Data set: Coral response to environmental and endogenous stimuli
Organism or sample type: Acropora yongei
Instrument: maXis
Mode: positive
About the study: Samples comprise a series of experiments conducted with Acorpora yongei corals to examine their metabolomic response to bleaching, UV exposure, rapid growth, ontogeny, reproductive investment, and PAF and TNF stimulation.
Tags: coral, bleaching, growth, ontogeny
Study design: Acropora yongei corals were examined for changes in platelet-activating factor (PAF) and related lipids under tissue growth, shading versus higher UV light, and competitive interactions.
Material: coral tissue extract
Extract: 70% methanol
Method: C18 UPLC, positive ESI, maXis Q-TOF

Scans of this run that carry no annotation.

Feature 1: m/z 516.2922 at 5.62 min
184.0745 999, 104.1078 411, 225.1981 201, 326.0391 199, 425.8748 191, 409.2390 185,
333.2657 158, 317.1280 155, 457.2722 152, 404.8425 150, 239.0882 147, 125.0009 144,
317.2202 144, 125.1300 139, 250.1044 139, 419.1987 139, 483.2281 139, 123.0814 136,
185.0732 136, 499.3113 136, 328.1844 133, 186.1605 131

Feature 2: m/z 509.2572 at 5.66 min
104.1064 999, 141.0943 913, 263.1227 750, 256.2216 653, 354.1904 653, 175.1516 634,
307.2261 634, 205.1251 625, 317.1700 586, 335.2627 586, 247.1386 557, 348.2231 557,
367.1650 557, 447.3144 557, 451.3118 557, 337.1654 548, 185.0892 538, 361.1495 538,
189.0961 528, 401.3139 528, 423.1966 528, 451.2188 528

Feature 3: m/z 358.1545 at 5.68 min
156.0356 999, 147.0296 582, 277.1381 537, 228.0599 507, 219.0251 362, 293.0562 324,
237.0640 322, 311.0655 306, 349.1647 288, 205.1153 285, 191.0235 274, 261.0284 245,
158.9958 224, 227.0276 222, 112.9884 211, 317.1756 211, 201.0063 188, 233.0296 172,
132.0256 170, 166.7914 170, 278.1426 170, 194.0459 165

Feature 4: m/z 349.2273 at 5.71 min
145.1020 999, 119.0857 837, 173.1351 668, 133.1012 659, 147.1155 627, 215.1807 594,
175.1501 508, 107.0861 500, 121.1014 485, 105.0718 470, 131.0875 470, 185.1335 340,
201.1316 337, 257.1911 328, 239.1811 325, 143.0871 319, 161.1292 319, 133.0635 316,
155.0850 299, 159.1183 290, 275.1973 284, 117.0720 278

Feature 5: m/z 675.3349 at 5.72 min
261.2199 999, 187.1503 934, 513.3125 878, 219.0553 747, 175.1425 710, 149.1052 682,
339.1402 663, 469.5237 644, 353.2721 635, 374.9625 635, 314.1506 607, 131.0851 588,
163.1490 588, 233.1481 579, 121.1197 570, 191.1487 570, 415.0970 570, 561.7137 560,
547.2943 551, 149.1344 542, 369.2005 542, 427.1772 542

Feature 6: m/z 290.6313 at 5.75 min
184.0738 999, 240.1011 711, 162.9476 570, 104.1086 310, 112.9906 263, 125.0027 260,
185.0789 254, 263.0944 213, 154.9404 199, 192.9573 194, 172.9545 184, 208.0088 177,
283.1370 164, 111.9840 152, 211.9871 152, 231.1111 152, 149.0546 147, 221.9297 143,
156.9435 141, 224.1037 141, 98.9862 139, 118.9225 139

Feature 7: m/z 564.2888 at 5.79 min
146.9827 999, 505.2292 547, 359.2604 188, 277.1346 167, 329.1136 167, 368.3947 167,
186.9788 156, 147.9858 154, 180.1520 154, 133.1054 149, 204.0438 149, 201.1686 147,
252.0723 145, 307.1919 145, 442.2102 145, 121.1032 142, 441.2691 142, 329.1495 140,
295.1187 138, 433.2500 136, 380.1293 133, 167.1131 129

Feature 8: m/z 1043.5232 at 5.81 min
535.2895 999, 533.2729 535, 534.2730 179, 536.2937 134, 532.2829 88, 532.7910 74,
530.2664 53, 528.3133 51, 531.2567 48, 121.1023 37, 531.2858 32, 717.2864 31,
352.2497 31, 531.7606 31, 257.1817 30

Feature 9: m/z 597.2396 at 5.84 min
315.1670 999, 275.0390 297, 158.9944 252, 461.1570 183, 293.0564 178, 371.1895 168,
173.0144 165, 277.0448 160, 333.1819 160, 196.0667 155, 312.0660 155, 595.3408 153,
223.0944 150, 313.1505 150, 317.1739 145, 378.2764 142, 227.0324 140, 294.0594 140,
151.1120 137, 331.1516 137, 390.8503 137, 116.9897 135

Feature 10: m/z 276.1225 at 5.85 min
131.0024 999, 156.0369 999, 119.0850 483, 147.0288 420, 134.9921 413, 158.9943 380,
141.0306 255, 113.9977 248, 173.0119 245, 200.1170 241, 228.9768 241, 133.1004 228,
184.0458 228, 153.0042 218, 162.9568 218, 207.0710 218, 119.0223 215, 99.0435 212,
103.0201 212, 133.0384 212, 94.0148 202, 233.0367 202

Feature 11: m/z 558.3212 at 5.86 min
499.2701 999, 501.2730 403, 184.0755 264, 400.4339 216, 466.7813 207, 155.0096 204,
500.2708 204, 201.0274 201, 262.0782 201, 269.1324 185, 313.1817 170, 213.0385 165,
406.9515 162, 450.9870 162, 509.7027 162, 125.0943 159, 276.2703 159, 265.1349 156,
327.0029 153, 386.1396 150, 489.2401 150, 189.1593 148

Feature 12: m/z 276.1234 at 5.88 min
131.0024 999, 149.0125 482, 191.0275 316, 110.9813 253, 212.9496 253, 203.0273 238,
209.0145 231, 156.0402 228, 170.9971 216, 211.0652 203, 173.0132 198, 94.0188 191,
91.0538 188, 119.0829 188, 152.9502 188, 195.1012 188, 96.0169 181, 147.0316 176,
179.0851 171, 97.0293 168, 180.0532 168, 227.0253 168

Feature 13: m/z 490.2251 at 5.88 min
488.3566 999, 217.1962 437, 409.2193 324, 279.0412 228, 235.2076 203, 488.1935 191,
333.2188 188, 429.2084 186, 161.1574 178, 184.0840 178, 309.2452 176, 233.1942 173,
321.0556 163, 351.1454 163, 366.0266 163, 371.8329 163, 433.2460 163, 301.0284 156,
192.0692 153, 363.2296 153, 455.0284 153, 329.1877 151

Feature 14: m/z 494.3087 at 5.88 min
184.0744 999, 311.2593 169, 125.0001 160, 243.9988 138, 115.0371 131, 258.1096 126,
96.0852 118, 104.1089 118, 275.1933 116, 298.9431 115, 407.2089 115, 299.0807 113,
321.1671 107, 435.2656 107, 455.9033 107, 164.0836 106, 187.1531 106, 127.0410 104,
325.1130 104, 405.2616 104, 333.2466 102, 476.3346 102

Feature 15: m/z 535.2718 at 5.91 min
104.1080 999, 132.1024 463, 373.2184 89, 533.2693 75, 276.1305 68, 381.9931 66,
305.2201 65, 363.2401 65, 241.1466 63, 251.1279 62, 518.3105 62, 518.5190 62,
178.1048 61, 311.1874 60, 446.2190 60, 267.0920 59, 446.9087 59, 352.0064 58,
357.9117 58, 179.0713 57, 277.1322 57, 179.1140 56

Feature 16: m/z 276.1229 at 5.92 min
131.0019 999, 156.0382 753, 149.0122 553, 191.0228 373, 107.9683 249, 132.0209 249,
111.0191 225, 179.0820 222, 107.1036 219, 140.9832 206, 160.0864 206, 193.9765 203,
110.0127 200, 137.0622 200, 135.1190 191, 143.0013 188, 147.0323 188, 134.9941 185,
230.9622 185, 104.1034 182, 133.1024 182, 177.0584 182

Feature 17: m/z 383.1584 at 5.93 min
302.1458 999, 221.1204 647, 156.0344 630, 147.0316 483, 237.0629 412, 367.1941 320,
228.0602 296, 303.1521 294, 275.0413 247, 294.0599 229, 293.0532 214, 175.1463 211,
374.1688 205, 140.0278 191, 311.0623 187, 201.0090 174, 219.0146 174, 158.9951 171,
173.0351 171, 161.8044 167, 173.1320 167, 317.9112 167

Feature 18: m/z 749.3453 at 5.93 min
383.1740 999, 383.6747 715, 139.0052 586, 335.2371 577, 158.9690 551, 270.9765 551,
409.2303 543, 315.1600 534, 133.1024 508, 376.8993 500, 403.2402 500, 293.1759 491,
288.1848 456, 227.1401 448, 337.1346 448, 472.8584 448, 447.2664 439, 415.2468 422,
365.2036 405, 403.2097 396, 469.1656 396, 340.1890 379

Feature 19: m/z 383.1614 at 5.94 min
302.1465 999, 156.0369 830, 131.0027 600, 147.0316 389, 237.0941 380, 381.2897 380,
98.0320 352, 158.0347 331, 275.0459 313, 321.0450 260, 182.0373 254, 181.0853 251,
158.9919 233, 97.0307 230, 109.0278 230, 228.0558 227, 165.0408 218, 217.0425 218,
332.1585 218, 110.0150 215, 209.0518 215, 237.0646 215

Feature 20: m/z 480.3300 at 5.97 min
104.1074 999, 184.0744 457, 105.1117 297, 125.0022 212, 185.0788 149, 309.2472 139,
325.3965 99, 189.0884 85, 285.2444 80, 123.0793 79, 126.0021 73, 164.1524 73,
390.9887 71, 132.9972 69, 463.2456 66, 239.0257 65, 157.0507 64, 258.1019 64,
423.3573 64, 341.1449 63, 155.0692 61, 249.1456 61

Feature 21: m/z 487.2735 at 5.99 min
104.1078 999, 132.1019 742, 135.1352 354, 339.2535 344, 181.0849 330, 229.0516 320,
293.1383 296, 262.1808 291, 484.2383 291, 350.2127 286, 468.2263 286, 267.0855 281,
235.0480 276, 284.8834 276, 381.0718 267, 177.1299 262, 180.9618 262, 237.2162 257,
189.0222 252, 149.0954 247, 226.9511 247, 123.0820 242

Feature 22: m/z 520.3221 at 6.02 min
184.0745 999, 303.1345 191, 186.0759 171, 459.3297 166, 187.0194 151, 235.1307 151,
216.0408 149, 261.1028 146, 452.9372 144, 170.9292 141, 209.0804 141, 243.1008 141,
175.0965 136, 167.0692 134, 319.1653 131, 193.0908 129, 195.1371 129, 518.3181 129,
266.1175 126, 407.1678 124, 98.9820 121, 174.0631 121

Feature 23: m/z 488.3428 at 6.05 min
104.1103 999, 185.0449 567, 329.2202 367, 213.0416 362, 293.1357 356, 280.0777 345,
309.2534 329, 124.9921 324, 179.1064 324, 190.0227 297, 219.1382 292, 132.1048 286,
184.0730 286, 349.1642 286, 279.0362 270, 332.8701 270, 186.1145 265, 345.2002 265,
431.2847 265, 437.2733 265, 325.2368 259, 357.2466 259

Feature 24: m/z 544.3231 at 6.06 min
184.0742 999, 104.1100 329, 151.0804 217, 484.2539 164, 275.1238 141, 483.2515 133,
432.5004 127, 338.2960 121, 253.1350 119, 146.9854 115, 161.1346 111, 213.1636 111,
344.8414 111, 185.0749 110, 395.9426 110, 171.9952 106, 375.8306 106, 407.2655 106,
223.9992 104, 290.2533 104, 409.2070 104, 443.2527 104

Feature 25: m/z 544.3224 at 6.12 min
184.0756 999, 104.1085 714, 185.0777 350, 484.2361 131, 544.3280 128, 330.9816 126,
442.4748 122, 188.1539 120, 97.0632 117, 291.1260 117, 473.3237 115, 275.0419 113,
449.2698 113, 185.0196 111, 387.2951 104, 424.4725 104, 199.0267 102, 314.1306 100,
361.2667 100, 133.1030 98, 541.3229 98, 251.1132 96

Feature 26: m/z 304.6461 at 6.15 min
184.0767 999, 240.1018 758, 124.9999 452, 210.9642 347, 119.0892 297, 112.9917 294,
162.9471 261, 180.9620 258, 136.9307 255, 233.0793 255, 212.2415 244, 110.9814 241,
198.9703 175, 129.0357 172, 152.0431 172, 118.9199 169, 182.0318 169, 240.9429 169,
192.9546 164, 283.1163 164, 208.9480 161, 247.1670 161

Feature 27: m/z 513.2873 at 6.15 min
217.2037 999, 121.1066 741, 337.8991 741, 104.1075 730, 254.9364 730, 253.1031 707,
203.0544 673, 261.2282 673, 253.2045 640, 293.1728 629, 303.2003 629, 133.0475 595,
324.3164 595, 211.0938 584, 313.0724 584, 495.2801 584, 408.2450 573, 291.1590 561,
378.8069 561, 250.9610 550, 354.2718 550, 137.1277 539

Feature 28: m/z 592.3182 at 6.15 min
146.9828 999, 533.2642 653, 387.2888 508, 409.2735 361, 534.2634 219, 207.9981 167,
531.2457 138, 388.2974 132, 410.2754 120, 532.2565 114, 489.2395 86, 519.2041 85,
109.1067 79, 98.9880 76, 170.1054 76, 150.1375 74, 531.0062 71, 145.1070 69,
205.1566 69, 137.0577 68, 105.0723 67, 297.0497 67

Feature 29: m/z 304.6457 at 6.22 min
192.9563 999, 184.0757 883, 251.1000 586, 121.1054 490, 150.0913 470, 191.0335 470,
111.0235 464, 91.0742 451, 266.1078 438, 104.1057 412, 175.1203 406, 109.0652 400,
147.1170 400, 181.0318 400, 185.0787 400, 182.9056 393, 112.9957 387, 136.9330 380,
296.0585 380, 117.0738 367, 225.8916 367, 91.0552 361

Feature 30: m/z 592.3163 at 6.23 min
533.2621 999, 534.2660 446, 507.2441 364, 104.1064 360, 146.9836 210, 535.2709 198,
508.2480 152, 143.0873 148, 369.1957 146, 387.2940 143, 337.1608 141, 356.9380 126,
135.0684 124, 208.0012 113, 212.1188 108, 489.2361 108, 110.0297 106, 211.0622 104,
296.1246 101, 493.3249 97, 221.0779 95, 240.0975 95

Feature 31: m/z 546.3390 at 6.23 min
184.0753 999, 392.8481 148, 451.0971 148, 369.1990 139, 261.1706 135, 151.1171 133,
334.1819 133, 376.2165 131, 345.1926 127, 371.1844 127, 197.0742 125, 306.1289 125,
353.0383 123, 481.8031 123, 233.1120 110, 292.1075 106, 294.1348 106, 325.1702 106,
249.1517 104, 275.1700 104, 333.2585 100, 449.2434 100

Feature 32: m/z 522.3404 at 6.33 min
184.0739 999, 485.2563 271, 520.3575 239, 449.2945 206, 204.9347 197, 417.1969 197,
219.9404 193, 167.1416 190, 239.0811 190, 360.8404 190, 191.0997 187, 254.1083 187,
275.1604 187, 301.1874 187, 162.1114 180, 235.1250 180, 319.1873 180, 370.8867 174,
383.2400 174, 466.1115 174, 505.2785 174, 207.1372 171

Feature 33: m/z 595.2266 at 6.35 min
369.2327 999, 387.2389 824, 264.9745 766, 593.3386 679, 306.9336 650, 282.9807 640,
286.9905 602, 370.2279 602, 413.0281 602, 440.0739 602, 468.2659 582, 511.1910 572,
104.1077 563, 234.9538 563, 197.1160 553, 181.0799 534, 182.9998 534, 492.3262 534,
533.3110 534, 593.3793 534, 249.1893 524, 456.2641 524

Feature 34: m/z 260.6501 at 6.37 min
104.1080 999, 192.9564 877, 136.9322 826, 162.9466 785, 184.0733 646, 118.9215 622,
180.9560 435, 210.9687 408, 172.9513 391, 154.9435 380, 198.9687 353, 242.1555 296,
175.9536 289, 228.9787 285, 176.9765 262, 164.9589 251, 127.0406 248, 174.9504 241,
134.9458 235, 195.0009 231, 120.9356 217, 170.9527 217

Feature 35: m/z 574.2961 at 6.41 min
389.3061 999, 184.0746 267, 390.3095 259, 121.1003 59, 173.0227 53, 391.3111 51,
203.1811 46, 105.0694 46, 185.0773 45, 107.0855 40, 131.0874 39, 124.9999 32,
119.0866 32, 91.0552 31, 147.1171 31

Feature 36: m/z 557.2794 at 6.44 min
313.2755 999, 239.2361 757, 314.2768 247, 257.2534 170, 387.2879 160, 109.1020 152,
331.2838 140, 240.2425 135, 158.9617 119, 155.1805 112, 255.0095 110, 331.2196 109,
253.1633 107, 109.0256 105, 342.1523 104, 136.9925 102, 351.2828 100, 495.3554 100,
165.1634 97, 191.0058 95, 97.1041 94, 111.1136 94

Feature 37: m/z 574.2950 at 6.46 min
184.0742 999, 389.3053 950, 390.3060 608, 391.3230 215, 136.1274 183, 446.2700 183,
122.1074 156, 345.0962 154, 386.9846 151, 165.1276 149, 123.1145 142, 171.1322 142,
517.3013 142, 389.3607 137, 387.1138 134, 442.8125 134, 86.0958 132, 225.1173 132,
385.2756 132, 483.3372 132, 104.1096 130, 106.0538 130

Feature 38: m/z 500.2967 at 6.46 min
124.0756 999, 106.0653 607, 204.0428 604, 107.0687 416, 124.9973 288, 181.0271 288,
205.0398 272, 260.0719 204, 296.7136 180, 119.0827 170, 371.2455 170, 234.9293 165,
261.0932 157, 175.1149 154, 104.1117 149, 236.1519 149, 406.8469 149, 417.2368 149,
209.0977 146, 165.0509 144, 184.0700 144, 261.0695 144

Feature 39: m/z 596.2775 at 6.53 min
509.2637 999, 207.9984 709, 491.2523 314, 578.2869 267, 146.9819 259, 535.2865 226,
389.3062 221, 594.3672 215, 355.2256 212, 425.2387 203, 177.1303 197, 551.2878 192,
120.9669 186, 510.2606 186, 441.2063 180, 249.2021 171, 125.1323 168, 492.2411 168,
390.3041 165, 511.2708 165, 181.0854 160, 265.1383 160

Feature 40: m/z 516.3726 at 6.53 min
104.1085 999, 315.2137 280, 132.1020 238, 266.2574 227, 133.1073 223, 191.1023 223,
223.1006 219, 467.1515 212, 122.0569 204, 367.9784 201, 446.3335 197, 235.1462 193,
332.8591 189, 121.1024 185, 158.9672 185, 259.0715 185, 425.2757 185, 197.0770 178,
278.1858 178, 293.1391 178, 372.2358 178, 106.1134 174

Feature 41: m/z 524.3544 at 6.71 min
184.0739 999, 185.0794 186, 295.1216 125, 353.2250 125, 231.1500 118, 90.9849 116,
268.1536 116, 371.1725 112, 207.0279 110, 195.1037 106, 396.8218 104, 443.8683 104,
102.9473 103, 273.1925 103, 293.1455 101, 376.2469 101, 139.1086 99, 164.1597 99,
301.2178 97, 234.1094 95, 130.0845 93, 223.0914 93

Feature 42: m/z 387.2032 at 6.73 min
324.3278 999, 325.3288 295, 326.3317 237, 300.1290 227, 299.1258 206, 229.1182 179,
137.0554 177, 271.1307 169, 274.1770 169, 371.1687 153, 153.0927 148, 195.1454 148,
146.0735 140, 205.1081 124, 194.0460 121, 98.9741 119, 220.9711 119, 284.9240 119,
133.1003 111, 251.1439 111, 313.1427 111, 193.0908 108

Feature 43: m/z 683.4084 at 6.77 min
373.2312 999, 369.2097 728, 522.7565 728, 402.2328 673, 259.0970 641, 335.1337 641,
357.1785 641, 153.1273 619, 469.3647 619, 301.1283 608, 565.2479 608, 243.9457 587,
395.2260 576, 225.0488 565, 556.1906 565, 351.2271 543, 373.2769 543, 226.9575 532,
290.1617 532, 533.7983 532, 655.2314 532, 163.0653 521

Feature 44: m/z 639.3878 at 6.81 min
184.0750 999, 593.2600 432, 317.2372 420, 636.2512 420, 169.0219 384, 580.7095 359,
363.1717 347, 447.3000 347, 503.1318 347, 235.1334 335, 348.8398 335, 361.2174 329,
424.8192 329, 158.9589 323, 369.2002 311, 465.7577 311, 550.2589 304, 125.0251 299,
270.3249 299, 134.9964 292, 237.1426 292, 271.3205 280

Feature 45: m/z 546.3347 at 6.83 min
487.2802 999, 104.1080 363, 488.2913 269, 146.9824 216, 341.3031 91, 461.2534 72,
98.9839 68, 477.2410 67, 321.0948 59, 503.3819 59, 105.1089 58, 271.3140 58,
345.8651 55, 219.1170 53, 177.1246 52, 401.2340 52, 387.2447 51, 412.8535 51,
346.2094 49, 221.1129 48, 376.9070 48, 488.3504 48

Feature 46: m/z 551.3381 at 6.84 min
184.0752 999, 262.9302 183, 141.0493 180, 333.1742 178, 179.0979 172, 146.0661 167,
339.1802 154, 381.8608 154, 195.1007 151, 342.3050 151, 266.1789 148, 270.3184 148,
302.1854 148, 323.0413 148, 375.2397 148, 220.9443 145, 300.9655 145, 395.4786 145,
461.3188 145, 225.1588 140, 481.7846 140, 489.3096 140

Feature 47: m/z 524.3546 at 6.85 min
184.0745 999, 104.1082 369, 341.3034 108, 185.0790 106, 258.1085 94, 125.0009 87,
506.3687 45, 507.3729 43, 388.9642 43, 462.4145 39, 355.1653 37, 320.3968 35,
241.1037 34, 389.2862 34, 151.1488 33, 230.1648 33, 271.3177 33, 454.1495 33,
166.1650 32, 249.1170 32, 451.2744 32, 184.1088 31

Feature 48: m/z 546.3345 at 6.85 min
104.1060 999, 487.2841 775, 489.2930 338, 184.0741 315, 488.2893 300, 488.2953 296,
174.9412 262, 329.2090 258, 146.9938 254, 477.3140 224, 379.1518 220, 187.0412 216,
233.0602 205, 397.2384 205, 500.1864 205, 360.8890 201, 105.1091 198, 277.0813 198,
207.9999 194, 292.0869 194, 364.8696 194, 433.2082 194

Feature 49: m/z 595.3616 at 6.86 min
417.8225 999, 108.0802 726, 537.2984 726, 482.2441 690, 323.2529 678, 424.9717 678,
262.2490 642, 593.4509 642, 309.1795 619, 330.9083 619, 351.1636 619, 402.8508 619,
459.8717 607, 521.8240 595, 506.3564 583, 209.0747 571, 533.3792 559, 219.1379 547,
399.7889 535, 561.3417 535, 223.0618 523, 249.0982 523

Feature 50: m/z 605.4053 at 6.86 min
184.0742 999, 233.1271 176, 270.3253 173, 323.2458 170, 150.1010 165, 387.8190 165,
238.1032 162, 305.1441 160, 419.3004 157, 393.2015 155, 363.1496 147, 209.0833 144,
308.8647 141, 327.2018 136, 482.3592 133, 225.1084 131, 602.2722 131, 194.9370 128,
422.7715 123, 193.0826 120, 321.2345 120, 418.2416 120

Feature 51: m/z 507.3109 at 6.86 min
475.2813 999, 355.3116 984, 448.2777 984, 452.8188 970, 207.1397 872, 329.1404 858,
463.3307 858, 391.2322 844, 125.0209 816, 247.0983 816, 237.9252 801, 505.3274 801,
137.0531 773, 237.1185 759, 325.1341 745, 504.4951 745, 353.1130 731, 435.2278 717,
373.2614 703, 329.2343 689, 377.2708 675, 437.1979 675

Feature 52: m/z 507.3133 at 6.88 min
157.0133 999, 345.2889 984, 350.1913 942, 360.8252 913, 361.2827 899, 245.1285 885,
245.1503 828, 505.2380 828, 220.9390 813, 505.3336 813, 211.0536 799, 272.9069 799,
446.2748 799, 304.8247 785, 240.9155 770, 288.8853 770, 265.1092 728, 375.2408 728,
299.1538 714, 467.1990 671, 155.1832 657, 433.2460 657

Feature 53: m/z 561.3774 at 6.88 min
195.0054 999, 395.1513 632, 559.3329 603, 219.1058 584, 277.1744 584, 373.2311 566,
241.1905 537, 347.2257 537, 365.3206 528, 322.1165 519, 391.2957 519, 466.8155 519,
171.1194 500, 367.2993 500, 397.2388 500, 502.1160 500, 390.2453 490, 165.1626 481,
227.1287 471, 220.9330 462, 291.1526 462, 349.2088 462

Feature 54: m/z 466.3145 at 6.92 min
294.3163 999, 295.3200 337, 312.3263 267, 392.2947 83, 448.3169 74, 313.3323 70,
464.3041 58, 155.0113 52, 133.0831 50, 393.2944 50, 463.3046 47, 198.0588 46,
142.0238 44, 125.0009 39, 361.8197 36, 268.3070 35, 357.1409 32, 95.0811 31

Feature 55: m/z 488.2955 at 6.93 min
445.2704 999, 176.9946 683, 446.2739 341, 146.0001 287, 195.0070 241, 427.2653 207,
120.9673 166, 177.9954 159, 365.3028 150, 425.3165 97, 447.2744 96, 334.3111 93,
158.9851 78, 428.3137 78, 282.9089 74, 318.8812 74, 164.0146 73, 428.2726 73,
448.9902 73, 198.0531 70, 159.0822 68, 123.0373 66

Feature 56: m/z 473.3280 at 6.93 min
183.0967 999, 470.1066 807, 315.2595 781, 337.1607 730, 407.1884 730, 305.1581 717,
398.0600 717, 133.0085 704, 139.0829 692, 289.2166 678, 369.2391 666, 448.8427 653,
232.9783 615, 410.9841 589, 309.0956 563, 415.3002 563, 426.2199 563, 417.2980 551,
200.0635 538, 331.1546 538, 416.2944 538, 195.1010 525

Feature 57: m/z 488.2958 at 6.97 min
445.2680 999, 176.9922 483, 446.2730 171, 447.2741 118, 365.3079 104, 120.9675 91,
195.0037 62, 366.3061 62, 164.0069 59, 486.3459 56, 177.9944 55, 145.9958 51,
220.0379 47, 290.9419 43, 450.3069 41, 236.9102 40, 295.3263 38, 245.0909 35,
444.2168 35, 319.2189 34, 401.3105 34, 459.2745 34

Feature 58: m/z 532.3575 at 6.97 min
473.3036 999, 104.1085 419, 474.3033 370, 475.3063 110, 251.1378 65, 109.0299 62,
415.3043 62, 349.0932 60, 473.0800 57, 146.9794 55, 238.0265 53, 133.1004 53,
446.8885 53, 476.2973 53, 387.2902 52, 487.3755 52, 262.0287 51, 105.8920 50,
134.9937 50, 207.1354 48, 466.3257 48, 357.0958 47

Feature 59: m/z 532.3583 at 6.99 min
473.3031 999, 474.3026 441, 104.1088 157, 226.9575 128, 323.1241 128, 461.3153 112,
275.1600 106, 230.0138 102, 309.1270 99, 392.9346 99, 265.0247 97, 475.3055 97,
163.0729 95, 171.0646 95, 123.0438 94, 529.3138 92, 128.9589 87, 218.9907 87,
461.2249 87, 431.3958 85, 475.2755 84, 476.9445 84

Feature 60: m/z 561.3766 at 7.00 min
398.8782 999, 127.0092 902, 294.3087 902, 453.7382 860, 305.1893 846, 225.1084 819,
477.2270 805, 448.2820 791, 516.3378 791, 362.2437 749, 411.1737 749, 137.0624 721,
233.0359 721, 362.8538 721, 559.2595 721, 365.3069 680, 512.2578 680, 308.8787 666,
430.2227 666, 271.9774 652, 327.1756 624, 349.2419 624
